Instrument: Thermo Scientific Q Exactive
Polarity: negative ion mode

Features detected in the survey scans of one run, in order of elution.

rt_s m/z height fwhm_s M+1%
1001 304.888 6.4e4 5 -
1001 300.911 6.0e4 3 -
1001 129.056 3.3e5 9 -
1001 129.092 3.3e5 11 -
1001 264.934 2.9e5 5 -
1001 294.903 2.7e5 11 -
1001 326.908 2.6e5 6 -
1001 274.960 2.3e5 5 -
1001 224.916 2.2e5 5 -
1001 400.867 1.1e5 2 -
1001 338.969 1.1e5 2 -
1001 296.942 9.9e4 4 -
1001 322.976 9.3e4 7 -
1001 90.028 9.3e4 52 -
1001 283.023 8.7e4 6 -
1001 198.918 7.4e4 5 -
1001 154.939 7.3e4 7 -
1001 416.898 6.3e4 3 -
1001 239.989 6.3e4 4 -
1001 408.854 6.1e4 2 -
1001 384.893 2.6e5 5 -
1001 118.952 2.3e5 6 -
1001 310.877 2.2e5 5 -
1001 82.003 2.0e5 3 -
1001 260.892 1.1e5 5 -
1001 124.040 7.6e4 40 -
1001 177.987 5.9e4 4 -
1002 87.045 4.0e5 20 -
1002 91.030 1.5e5 4 -
1002 107.036 1.2e5 2 -
1002 288.896 1.2e5 4 -
1002 334.896 1.1e5 7 -
1002 177.983 1.1e5 6 -
1002 418.890 8.0e4 4 -
1002 72.009 2.7e5 577 -
1002 158.939 2.3e5 2 -
1002 376.906 2.3e5 8 -
1002 100.004 2.0e5 10 -
1002 198.981 1.9e5 9 -
1002 223.124 1.4e5 2 -
1002 272.921 1.4e5 2 -
1002 370.898 1.3e5 5 -
1002 392.880 1.2e5 5 -
1002 118.041 1.1e5 20 -
1002 181.086 1.1e5 3 -
1002 250.940 7.9e4 5 -
1002 203.032 7.2e4 2 -
1002 92.975 4.2e5 8 -
1002 320.913 2.8e5 7 -
1002 400.924 2.0e5 5 -
1002 136.962 1.6e5 7 -
1002 206.950 1.3e5 7 -
1002 197.986 1.1e5 6 -
1002 362.930 1.0e5 4 -
1002 206.975 9.9e4 5 -
1002 300.929 9.3e4 3 -
1002 526.917 9.2e4 6 -
1002 420.953 8.0e4 5 -
1002 279.982 7.7e4 7 -
1002 564.931 7.6e4 5 -
1002 442.935 4.0e5 6 -
1002 179.976 2.2e5 11 -
1002 194.906 1.0e5 1 -
1002 130.041 7.7e4 3 -
1002 420.971 7.3e4 2 -
1002 264.960 7.2e4 8 -
1003 109.041 2.7e5 17 -
1003 404.896 1.2e5 3 -
1003 97.041 1.2e5 3 -
1003 345.952 9.5e4 3 -
1003 478.912 8.6e4 2 -
1003 356.904 6.9e4 5 -
1003 240.992 4.7e5 11 -
1003 418.974 3.2e5 7 -
1003 198.966 2.2e5 7 -
1003 97.000 1.7e5 5 -
1003 482.927 1.6e5 3 -
1003 92.025 1.2e5 3 -
1003 378.961 1.1e5 2 -
1003 264.908 1.0e5 4 -
1003 450.922 4.8e5 6 -
1003 462.938 3.1e5 8 -
1003 458.966 3.0e5 5 -
1003 145.971 2.8e5 3 -
1003 404.979 1.7e5 5 -
1003 82.030 1.5e5 2 -
1003 474.883 1.3e5 1 -
1003 356.963 1.0e5 8 -
1004 346.937 3.2e5 6 -
1004 248.960 2.6e5 9 -
1004 306.919 2.4e5 6 -
1004 154.947 2.0e5 4 -
1004 458.909 1.7e5 4 -
1004 80.012 1.6e5 2 -
1004 408.911 1.5e5 6 -
1004 136.991 1.5e5 34 -
1004 180.977 1.4e5 3 -
1004 466.896 1.4e5 5 -
1004 572.917 1.2e5 3 -
1004 490.914 1.0e5 4 -
1004 608.920 1.0e5 2 -
1004 321.992 8.6e4 7 -
1004 280.984 2.7e5 8 -
1004 427.965 1.7e5 2 -
1004 354.924 1.6e5 4 -
1004 278.000 1.5e5 2 -
1004 182.988 1.4e5 3 -
1004 548.899 1.2e5 3 -
1004 486.898 8.2e4 3 -
1004 332.943 5.9e4 4 -
1004 239.997 4.1e5 13 -
1004 82.003 3.7e5 4 -
1004 524.938 3.0e5 9 -
1004 99.038 2.5e5 4 -
1004 164.978 1.9e5 10 -
1004 244.963 1.8e5 6 -
1004 235.953 1.4e5 3 -
1004 97.027 1.3e5 2 -
1004 512.923 1.1e5 2 -
1004 84.991 9.6e4 9 -
1005 402.916 2.5e5 5 -
1005 242.965 1.6e5 1 -
1005 564.873 1.5e5 3 -
1005 200.023 1.4e5 6 -
1005 556.886 1.3e5 2 -
1005 518.930 1.3e5 2 -
1005 534.904 1.1e5 2 -
1005 502.956 5.9e4 6 -
1005 532.925 4.0e5 7 -
1005 358.953 2.7e5 10 -
1005 279.989 2.5e5 7 -
1005 156.929 2.5e5 3 -
1005 180.933 1.9e5 3 -
1005 280.968 1.8e5 5 -
1005 247.977 1.8e5 6 -
1005 484.920 1.5e5 4 -
1005 158.939 1.2e5 2 -
1005 414.945 1.2e5 3 -
1005 345.952 6.8e4 2 -
1005 141.059 6.3e4 3 -
1005 548.956 4.8e5 3 -
1005 196.994 2.8e5 6 -
1005 101.011 2.7e5 8 -
1005 436.927 2.3e5 8 -
1005 159.965 2.0e5 3 -
1005 452.901 1.8e5 4 -
1005 346.955 1.8e5 7 -
1005 544.940 1.6e5 3 -
1005 150.002 1.4e5 576 -
1005 758.932 1.1e5 2 -
1006 392.938 3.5e5 6 -
1006 388.922 2.9e5 2 -
1006 428.940 2.7e5 6 -
1006 362.987 2.7e5 5 -
1006 552.927 1.5e5 2 -
1006 570.963 1.3e5 4 -
1006 638.889 1.3e5 2 -
1006 135.045 1.2e5 4 -
1006 221.031 6.7e4 3 -
1006 486.982 2.4e5 4 -
1006 314.968 1.5e5 2 -
1006 578.952 1.4e5 12 -
1006 720.893 1.1e5 2 -
1006 540.912 2.1e5 5 -
1006 474.940 2.1e5 7 -
1006 287.969 1.4e5 5 -
1006 755.973 6.6e4 2 -
1006 166.993 3.2e5 24 -
1006 510.943 2.6e5 8 -
1006 329.979 2.5e5 8 -
1006 592.946 2.3e5 7 -
1006 247.105 1.2e5 9 -
1007 157.087 1.8e5 576 -
1007 517.954 1.6e5 1 -
1007 566.923 1.4e5 2 -
1007 107.044 7.7e4 5 -
1007 483.937 7.5e4 2 -
1007 495.946 6.8e4 2 -
1007 492.907 6.1e4 2 -
1007 330.964 3.8e5 10 -
1007 614.929 3.2e5 7 -
1007 240.998 6.7e4 2 -
1007 245.997 3.8e5 13 -
1007 510.962 1.1e5 7 -
1007 246.857 7.2e4 9 -
1008 650.988 2.4e5 3 -
1008 675.948 7.9e4 3 -
1008 123.026 6.7e4 9 -
1008 83.025 3.7e5 3 -
1008 369.980 3.5e5 3 -
1008 556.944 3.3e5 5 -
1008 118.970 3.1e5 5 -
1008 512.957 2.4e5 2 -
1008 401.962 2.1e5 4 -
1008 428.959 2.0e5 1 -
1008 91.030 1.7e5 5 -
1008 770.946 1.5e5 2 -
1008 412.967 4.9e5 11 -
1008 568.985 4.7e5 14 -
1008 330.989 3.5e5 7 -
